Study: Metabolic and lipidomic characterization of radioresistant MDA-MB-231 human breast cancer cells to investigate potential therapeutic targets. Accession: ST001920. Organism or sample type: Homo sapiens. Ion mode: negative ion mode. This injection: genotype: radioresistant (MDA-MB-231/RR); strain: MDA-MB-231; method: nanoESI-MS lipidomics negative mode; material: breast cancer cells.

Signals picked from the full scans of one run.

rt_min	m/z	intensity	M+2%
1.23	776.5	3.3e3	-
1.23	864.5	3.1e3	-
1.23	721.7	2.9e3	-
1.24	718.6	6.4e3	-
1.24	886.7	4.8e3	-
1.24	509.0	4.6e3	-
1.24	618.1	3.8e3	-
1.24	580.2	5.2e3	-
1.24	888.7	3.6e3	-
1.24	816.5	3.6e3	-
1.24	749.8	3.6e3	-
1.24	1057.4	3.0e3	-
1.24	560.6	5.5e3	-
1.24	784.7	4.4e3	-
1.24	721.4	3.1e3	-
1.24	1038.3	3.0e3	-
1.24	632.2	4.8e3	-
1.24	576.1	4.4e3	-
1.24	1065.7	4.4e3	-
1.24	863.7	4.0e3	-
1.24	533.9	3.4e3	-
1.24	774.4	3.2e3	-
1.24	810.7	3.1e3	-
1.24	576.0	5.0e3	-
1.24	612.9	4.9e3	-
1.24	1093.5	3.0e3	-
1.25	582.5	6.9e3	-
1.25	863.6	4.6e3	-
1.25	744.5	3.8e3	-
1.25	602.1	3.4e3	-
1.25	773.4	3.3e3	-
1.25	539.1	5.2e3	-
1.25	1088.0	4.2e3	-
1.25	883.6	3.5e3	-
1.25	601.2	2.9e3	-
1.25	608.9	6.9e3	-
1.25	596.4	5.4e3	-
1.25	615.6	5.2e3	-
1.25	593.3	4.7e3	-
1.25	613.1	4.7e3	-
1.25	667.2	4.2e3	-
1.25	552.2	4.2e3	-
1.25	626.1	4.0e3	-
1.25	538.5	3.8e3	-
1.25	831.7	3.5e3	-
1.25	1043.3	3.0e3	-
1.25	628.3	3.0e3	-
1.25	607.1	6.6e3	-
1.25	789.0	5.9e3	-
1.25	550.2	5.1e3	-
1.25	615.5	5.1e3	-
1.25	626.4	3.4e3	-
1.25	540.2	3.2e3	-
1.25	1088.6	3.2e3	-
1.25	767.4	2.9e3	-
1.25	810.9	2.9e3	-
1.26	560.9	6.6e3	-
1.26	577.1	5.1e3	-
1.26	557.0	4.3e3	-
1.26	619.2	3.2e3	-
1.26	864.6	3.2e3	-
1.26	578.1	7.1e3	-
1.26	606.9	5.4e3	-
1.26	840.4	3.0e3	-
1.26	1040.7	4.2e3	-
1.26	790.8	3.7e3	-
1.26	722.6	3.2e3	-
1.26	748.5	6.0e3	-
1.26	590.1	5.6e3	-
1.26	590.0	5.0e3	-
1.26	886.9	5.0e3	-
1.26	790.3	6.9e3	-
1.26	819.5	5.4e3	-
1.26	667.2	4.7e3	-
1.26	536.4	4.7e3	-
1.26	597.9	4.6e3	-
1.26	617.0	4.3e3	-
1.26	579.3	4.1e3	-
1.26	511.1	4.1e3	-
1.26	776.5	3.7e3	-
1.26	1039.5	3.4e3	-
1.26	581.3	3.3e3	-
1.26	1038.5	2.9e3	-
1.27	616.7	4.9e3	-
1.27	559.5	4.2e3	-
1.27	642.0	4.1e3	-
1.27	831.6	4.0e3	-
1.27	613.5	3.9e3	-
1.27	811.5	3.1e3	-
1.27	597.7	3.1e3	-
1.27	576.9	2.9e3	-
1.27	537.7	5.0e3	-
1.27	1040.3	4.2e3	-
1.27	805.3	4.1e3	-
1.27	552.1	4.1e3	-
1.27	1085.0	3.4e3	-
1.27	839.4	2.9e3	-
1.27	1066.9	4.4e3	-
1.27	632.3	4.3e3	-
1.27	1066.4	3.8e3	-
